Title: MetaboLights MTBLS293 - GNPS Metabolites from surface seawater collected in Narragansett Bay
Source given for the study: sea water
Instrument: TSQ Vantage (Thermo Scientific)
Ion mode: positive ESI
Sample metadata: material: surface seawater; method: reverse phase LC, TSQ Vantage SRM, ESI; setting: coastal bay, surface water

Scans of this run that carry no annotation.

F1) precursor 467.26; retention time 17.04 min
305.26(100)
213.22(57)
449.15(38)
413.32(22)
431.18(20)
182.94(16)
171.01(16)
145.07(14)
231.07(13)
375.26(13)
251.03(12)
321.45(11)
211.15(11)
167.08(11)
157.07(10)
199.16(10)
229.15(10)
252.96(10)
267.32(9)
225.12(9)
448.50(9)
215.12(9)

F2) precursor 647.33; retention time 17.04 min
631.20(100)
610.99(64)
350.14(57)
591.23(43)
405.74(41)
492.62(40)
403.36(39)
481.13(37)
503.19(35)
591.79(21)
613.28(20)
384.46(20)
259.20(19)
353.04(18)
458.36(18)
415.28(14)
391.30(14)
587.17(8)
601.50(5)

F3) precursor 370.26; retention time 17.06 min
299.14(100)
317.21(65)
281.19(38)
335.05(27)
187.08(24)
263.20(23)
201.19(17)
203.24(17)
253.24(11)
185.06(9)
197.04(8)
189.07(7)
219.16(7)
175.23(7)
173.24(6)
239.30(6)
243.29(5)

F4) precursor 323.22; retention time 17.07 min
231.14(100)
305.33(99)
213.18(47)
268.10(26)
133.09(19)
281.06(17)
295.20(13)
249.18(12)
239.26(12)
306.35(10)
282.28(9)
177.32(7)
300.05(7)
146.79(7)
189.38(7)
135.07(6)
223.19(6)
323.52(6)
157.19(5)
263.11(5)
296.18(5)
151.26(5)

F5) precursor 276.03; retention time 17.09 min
234.99(100)
276.05(52)
257.13(39)
259.05(19)
258.25(10)
175.19(10)
233.96(9)
216.24(9)
252.41(9)
193.00(8)
215.15(8)
219.12(8)
233.20(7)
243.97(6)
110.93(6)
197.04(6)
146.93(5)
171.15(5)
106.98(5)
148.20(5)
157.90(4)

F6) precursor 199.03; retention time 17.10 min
199.15(100)
157.94(76)
96.94(69)
82.91(67)
94.93(44)
107.00(43)
68.96(38)
92.99(35)
80.91(32)
121.01(30)
180.99(29)
114.00(28)
110.98(26)
99.94(25)
128.07(19)
78.84(17)
163.09(16)
177.98(16)
86.02(15)
71.91(15)
125.07(15)
84.05(15)

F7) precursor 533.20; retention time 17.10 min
515.32(100)
307.19(69)
215.19(61)
497.32(54)
233.12(36)
486.95(35)
187.38(23)
149.84(23)
305.40(23)
502.15(22)
186.86(21)
330.65(21)
295.65(19)
514.40(19)
285.09(18)
154.95(15)
185.18(13)
516.42(13)
389.13(12)
211.20(12)
247.00(12)
379.23(11)

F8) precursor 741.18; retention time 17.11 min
456.23(100)
724.25(83)
339.31(79)
455.45(48)
437.33(29)
683.68(24)
722.15(22)
672.74(14)
389.20(6)

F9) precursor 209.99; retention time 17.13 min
168.89(100)
127.07(97)
194.20(40)
192.06(39)
173.85(28)
210.11(28)
168.06(24)
189.14(24)
181.16(23)
154.15(15)
191.22(15)
193.06(14)
151.09(14)
164.12(9)
128.08(9)
167.18(9)
107.80(8)
136.08(8)
186.98(7)
108.91(7)
166.10(6)
107.02(6)

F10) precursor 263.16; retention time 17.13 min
245.14(100)
207.11(74)
203.10(73)
159.12(59)
185.13(59)
189.05(51)
146.94(40)
217.01(39)
175.15(38)
161.02(35)
220.98(31)
227.23(26)
157.04(19)
263.36(18)
133.00(17)
173.24(15)
209.05(14)
199.18(14)
170.10(12)
135.04(12)
163.01(12)
119.05(10)

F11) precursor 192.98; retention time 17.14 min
151.82(100)
118.95(28)
175.10(10)
174.12(7)
150.98(5)

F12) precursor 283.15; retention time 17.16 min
223.07(100)
265.13(93)
139.06(70)
134.08(58)
140.96(26)
283.11(23)
124.97(20)
251.00(16)
247.29(15)
227.07(12)
213.28(11)
242.15(10)
205.20(10)
187.22(9)
241.62(9)
177.02(8)
211.16(8)
120.91(8)
204.63(8)
167.12(7)
109.10(6)
267.09(6)

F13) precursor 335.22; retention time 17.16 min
318.20(100)
300.14(55)
294.63(24)
264.21(22)
291.30(22)
254.12(15)
186.23(11)
319.10(9)
295.31(9)
202.19(8)
335.54(6)
190.05(6)
251.64(6)
282.97(5)
326.86(5)
192.25(5)
261.15(5)
306.15(5)
304.41(5)
216.20(4)
171.19(4)
184.92(4)

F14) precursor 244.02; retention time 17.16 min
226.18(100)
244.18(92)
202.99(10)
229.23(9)
211.78(9)
199.32(8)
198.12(7)
143.12(7)
227.05(7)
217.35(6)
128.95(5)
104.81(5)
113.01(5)
160.28(5)
225.23(5)

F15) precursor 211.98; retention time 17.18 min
170.92(100)
212.17(83)
193.09(45)
170.01(42)
195.02(35)
194.28(29)
174.02(22)
202.59(20)
183.23(16)
166.06(15)
168.22(15)
106.97(14)
175.84(14)
190.77(14)
151.04(14)
168.99(13)
152.36(12)
94.00(9)
193.72(9)
161.21(8)
178.04(8)
191.57(8)

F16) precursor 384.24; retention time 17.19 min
349.08(100)
366.89(44)
366.10(20)
331.04(16)
320.65(14)
317.03(13)
370.35(13)
215.09(11)
299.08(10)
321.15(10)
310.25(10)
355.24(9)
228.13(8)
172.20(8)
339.11(8)
263.99(7)
253.01(7)
328.36(7)
206.07(6)
271.00(6)
313.17(5)
240.98(5)

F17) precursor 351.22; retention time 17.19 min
333.14(100)
315.18(30)
307.12(13)
251.13(12)
297.08(11)
332.06(11)
201.06(11)
291.21(9)
277.13(9)
334.15(8)
207.12(8)
268.28(7)
157.10(6)
151.21(6)
336.39(6)
180.96(6)
177.08(5)
305.28(5)
340.65(4)
123.03(4)

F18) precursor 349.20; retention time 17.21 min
331.13(100)
313.21(18)
289.31(13)
295.14(10)
201.11(8)
249.27(7)
266.19(6)
165.00(5)
259.16(4)

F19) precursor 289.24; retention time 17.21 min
271.10(100)
247.25(26)
247.91(25)
229.23(19)
145.16(17)
289.20(15)
272.01(14)
242.90(12)
254.21(11)
231.15(11)
234.86(10)
215.15(9)
272.89(8)
228.68(7)
195.18(6)
189.24(6)
205.22(5)
217.15(5)
238.90(5)
233.12(5)
274.00(5)
109.16(4)

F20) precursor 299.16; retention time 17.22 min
199.01(100)
281.19(50)
263.01(22)
299.28(19)
280.68(12)
271.05(11)
253.16(11)
243.36(7)
261.05(7)
267.09(6)
131.15(6)
171.34(6)
239.23(6)
98.97(6)
101.14(5)
221.23(5)
142.95(4)
129.27(4)

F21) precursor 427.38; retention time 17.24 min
268.94(100)
410.04(35)
287.02(35)
128.90(29)
409.12(21)
391.00(8)
381.61(7)
417.79(5)
147.01(5)
148.98(5)
418.31(4)
140.75(4)

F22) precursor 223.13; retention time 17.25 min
205.15(100)
176.98(75)
148.95(20)
181.96(18)
163.15(14)
195.13(12)
167.14(9)
223.17(8)
202.00(8)
181.02(7)
177.95(6)
187.10(6)
169.01(5)
134.83(5)
179.18(4)

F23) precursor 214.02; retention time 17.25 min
172.97(100)
195.14(67)
214.19(66)
157.93(43)
161.17(40)
196.11(33)
163.26(32)
88.06(31)
153.29(28)
177.15(25)
197.13(24)
107.11(17)
201.42(16)
185.25(16)
141.01(15)
184.00(15)
179.32(15)
204.06(14)
131.30(14)
178.26(12)
170.99(12)
186.12(12)

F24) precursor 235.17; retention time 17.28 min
217.14(100)
179.00(84)
193.98(28)
193.09(20)
175.12(15)
217.99(10)
207.08(8)
235.22(8)
171.21(6)
159.13(5)
188.95(5)
211.87(5)
184.97(5)
161.00(5)
199.14(5)
123.03(5)
151.11(4)

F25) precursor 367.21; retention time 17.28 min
349.07(100)
331.23(23)
335.24(20)
320.84(19)
331.83(13)
330.70(12)
245.26(10)
323.02(10)
313.05(10)
353.01(9)
350.26(8)
287.65(8)
253.06(8)
197.11(8)
321.37(7)
348.26(7)
150.90(6)
307.17(6)
159.18(6)
213.04(6)
221.86(6)
275.40(5)

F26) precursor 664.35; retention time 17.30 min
484.95(100)
423.25(61)
646.80(60)
607.50(59)
627.96(40)
444.72(37)
519.33(37)
608.13(32)
484.10(31)
628.62(29)
605.59(29)
645.40(28)
551.09(22)
629.48(21)
561.03(19)
606.61(13)
595.96(7)
625.67(5)

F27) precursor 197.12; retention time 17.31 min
179.03(100)
135.03(41)
161.13(17)
155.88(6)
133.10(6)
106.91(4)

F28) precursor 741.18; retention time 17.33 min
455.21(100)
437.17(75)
664.22(73)
315.09(39)
595.32(36)
370.90(31)
644.98(27)
486.57(26)
571.33(23)
691.20(22)
682.53(19)
705.53(18)
527.63(16)
696.79(14)
419.19(12)
305.38(9)
687.38(8)
594.67(5)

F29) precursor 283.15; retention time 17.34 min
224.05(100)
206.01(24)
223.04(22)
283.19(7)
266.06(6)
205.16(5)
239.21(5)

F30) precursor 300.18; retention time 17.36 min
281.16(100)
300.24(62)
282.18(45)
283.08(43)
268.38(22)
258.18(19)
280.02(9)
229.16(8)
254.98(6)
272.25(5)
264.43(5)

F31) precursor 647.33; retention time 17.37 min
629.17(100)
600.74(48)
611.75(48)
610.78(33)
455.21(32)
638.66(32)
509.17(25)
433.00(23)
348.92(23)
357.18(21)
323.45(13)
421.45(10)
261.03(10)
601.44(7)
406.79(6)
462.79(6)
441.46(6)
471.30(5)

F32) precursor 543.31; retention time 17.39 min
525.26(100)
418.32(55)
507.25(40)
400.21(29)
506.24(8)
489.29(8)
524.12(6)

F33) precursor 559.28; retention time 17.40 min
540.24(100)
541.25(41)
522.28(14)
542.31(5)
523.27(5)

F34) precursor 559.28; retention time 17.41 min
540.26(100)
541.26(89)
542.21(43)
523.22(20)
522.26(14)
524.36(5)
504.23(5)
543.45(4)
505.22(4)

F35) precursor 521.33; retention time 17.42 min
505.14(100)
487.27(49)
469.26(12)
504.05(7)
468.17(4)

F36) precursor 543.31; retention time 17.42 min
525.23(100)
526.25(85)
508.33(58)
419.35(49)
418.28(45)
401.32(32)
507.26(30)
400.36(25)
489.33(6)
524.17(6)

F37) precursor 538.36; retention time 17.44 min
523.12(100)
505.14(35)
522.19(26)
487.33(5)
504.09(5)

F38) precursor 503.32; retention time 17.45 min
485.18(100)
467.28(40)
466.20(18)

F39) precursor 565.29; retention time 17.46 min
547.24(100)
546.25(87)
565.33(53)
548.34(47)
545.21(20)
521.27(17)
504.01(14)
528.40(13)
503.08(12)
485.33(8)
522.20(7)
484.25(6)
478.79(6)
520.49(6)
544.16(5)
519.25(4)
466.22(4)

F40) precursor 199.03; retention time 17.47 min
199.10(100)
157.96(68)
180.93(55)
82.91(48)
96.92(46)
106.96(36)
94.91(31)
114.00(25)
80.89(23)
121.05(22)
110.94(21)
92.99(20)
68.90(19)
78.96(15)
128.10(15)
99.96(15)
163.10(12)
180.08(12)
157.04(11)
135.17(10)
71.83(10)
98.00(10)

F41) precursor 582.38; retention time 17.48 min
564.21(100)
565.33(34)
560.57(27)
574.03(25)
563.26(25)
539.37(25)
545.06(18)
470.30(17)
546.21(15)
528.29(15)
546.95(14)
523.26(13)
394.31(12)
383.09(11)
547.64(11)
446.37(9)
544.31(9)
484.89(9)
349.29(9)

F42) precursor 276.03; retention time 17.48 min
199.08(100)
235.02(70)
258.04(44)
276.11(34)
214.87(32)
234.26(26)
259.12(24)
230.15(21)
266.58(20)
222.10(17)
246.22(12)
177.23(11)
151.00(10)
207.36(8)
255.54(8)
107.07(7)
168.00(7)
188.08(6)
141.87(5)
220.20(5)
216.12(5)
189.25(5)

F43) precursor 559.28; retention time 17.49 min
541.21(100)
542.27(67)
543.25(19)
523.23(11)
524.25(10)

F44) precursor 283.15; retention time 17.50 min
223.11(100)
205.05(38)
134.05(16)
265.14(14)
266.15(5)
125.03(5)

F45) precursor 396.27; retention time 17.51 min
343.20(100)
325.22(66)
361.16(28)
263.01(28)
289.26(17)
364.23(17)
396.29(16)
378.35(16)
377.47(16)
249.02(15)
307.14(15)
355.25(13)
223.21(12)
237.06(11)
348.98(11)
171.07(11)
360.63(8)
333.11(8)
341.94(7)
195.21(7)
321.28(7)
160.93(7)

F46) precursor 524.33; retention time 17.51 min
506.10(100)
488.24(60)
506.98(11)
504.23(8)
470.31(8)
314.09(5)
486.26(5)
469.30(5)
504.95(4)

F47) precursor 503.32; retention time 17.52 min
486.30(100)
468.48(82)
467.33(25)
446.94(13)
486.88(12)
271.87(9)
248.24(7)
246.09(7)
361.40(7)
474.56(6)
472.18(5)
421.23(4)
201.28(4)
408.99(4)

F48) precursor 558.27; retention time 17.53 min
540.25(100)
541.27(16)
522.33(12)
539.28(12)
504.30(5)

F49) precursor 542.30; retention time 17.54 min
524.20(100)
417.18(61)
525.12(56)
506.23(41)
399.27(33)
523.49(15)
505.08(15)
488.29(11)
318.27(7)
394.08(7)
505.62(6)
479.08(6)
483.45(5)
487.50(4)
312.28(4)
401.03(4)
532.92(4)

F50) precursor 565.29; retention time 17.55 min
565.33(100)
548.18(71)
546.12(45)
547.29(31)
549.13(26)
485.13(19)
504.07(18)
498.42(10)
534.29(9)
528.26(8)
280.40(7)
522.42(7)
529.34(6)
391.91(5)
484.03(5)
468.40(5)
277.24(5)
272.96(4)
557.42(3)
546.74(3)
502.91(3)
507.83(3)

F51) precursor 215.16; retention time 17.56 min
197.08(100)
215.10(28)
173.89(24)
179.17(12)
164.92(10)
197.91(9)
186.99(8)
172.91(8)
183.13(7)
95.02(7)
109.08(6)
157.02(5)
200.14(4)

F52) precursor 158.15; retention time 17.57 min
158.06(100)
101.99(54)
116.82(24)
106.88(5)
75.86(3)
56.89(3)
115.99(2)

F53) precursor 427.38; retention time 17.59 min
269.11(100)
287.08(41)
128.95(32)
391.14(14)
408.95(10)
415.91(9)
251.97(6)
301.27(6)
355.17(5)
410.25(5)
251.15(4)
349.43(4)

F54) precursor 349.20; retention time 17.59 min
331.23(100)
313.15(27)
303.13(19)
295.14(17)
340.45(15)
307.81(14)
249.12(10)
304.09(9)
149.09(8)
257.39(7)
326.21(7)
233.36(7)
166.08(6)
215.17(6)
259.30(6)
207.31(6)
291.15(6)
299.50(5)
236.29(4)
322.09(4)
285.30(4)

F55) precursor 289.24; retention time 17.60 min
271.07(100)
247.74(55)
131.18(40)
289.23(27)
227.03(25)
253.33(24)
144.95(23)
177.19(23)
229.06(22)
231.27(21)
244.17(21)
201.14(21)
243.47(17)
208.91(17)
247.12(17)
215.15(15)
253.97(12)
214.08(12)
116.10(11)
181.23(11)
267.81(11)
158.95(11)

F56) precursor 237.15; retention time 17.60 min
219.06(100)
237.16(34)
195.86(30)
177.01(21)
159.26(19)
195.09(15)
131.21(15)
191.09(12)
201.26(10)
204.36(9)
216.90(9)
161.08(8)
222.24(7)
117.06(7)
143.96(6)
220.21(6)
173.08(5)
181.05(5)
155.17(5)
205.25(5)
70.91(5)
209.08(5)

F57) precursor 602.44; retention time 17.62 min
585.29(100)
547.10(27)
558.32(18)
451.55(16)
565.16(16)
476.97(15)
575.26(14)
279.07(14)
509.02(10)
393.28(10)
374.92(10)
219.26(9)
514.03(8)
541.37(7)
232.94(7)
567.27(6)

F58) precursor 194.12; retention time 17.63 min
152.82(100)
134.93(42)
194.18(19)
166.05(12)
99.89(9)
151.91(8)
176.17(7)
58.00(5)

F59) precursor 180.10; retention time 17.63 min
152.99(100)
151.99(27)
165.98(15)
139.83(11)
163.00(11)
135.03(4)

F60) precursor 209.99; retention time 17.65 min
127.14(100)
168.91(64)
210.14(50)
192.04(28)
173.74(23)
194.01(22)
193.07(22)
186.91(18)
167.18(16)
189.45(15)
148.98(13)
111.99(12)
154.08(12)
128.32(9)
191.14(8)
100.08(8)
123.27(8)
144.12(8)
195.00(8)
163.09(8)
125.31(8)
150.22(8)

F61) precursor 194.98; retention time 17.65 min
153.87(100)
134.95(27)
177.01(20)
133.01(14)
88.84(14)
195.00(9)
58.00(6)
138.07(5)
174.12(5)
135.83(4)
152.92(4)
149.07(4)

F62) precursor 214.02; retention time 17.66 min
172.85(100)
196.11(74)
193.03(68)
214.09(49)
167.98(47)
197.19(40)
167.36(39)
185.25(35)
161.26(33)
163.07(28)
157.92(27)
195.23(26)
119.03(23)
88.03(23)
186.04(21)
149.47(20)
150.26(17)
144.02(17)
182.18(15)
199.45(14)
142.23(11)
106.70(11)

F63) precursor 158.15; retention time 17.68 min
102.98(100)
101.98(94)
158.10(64)
116.99(14)
96.98(9)
131.09(7)
117.90(7)
115.93(6)
57.02(5)
114.96(4)
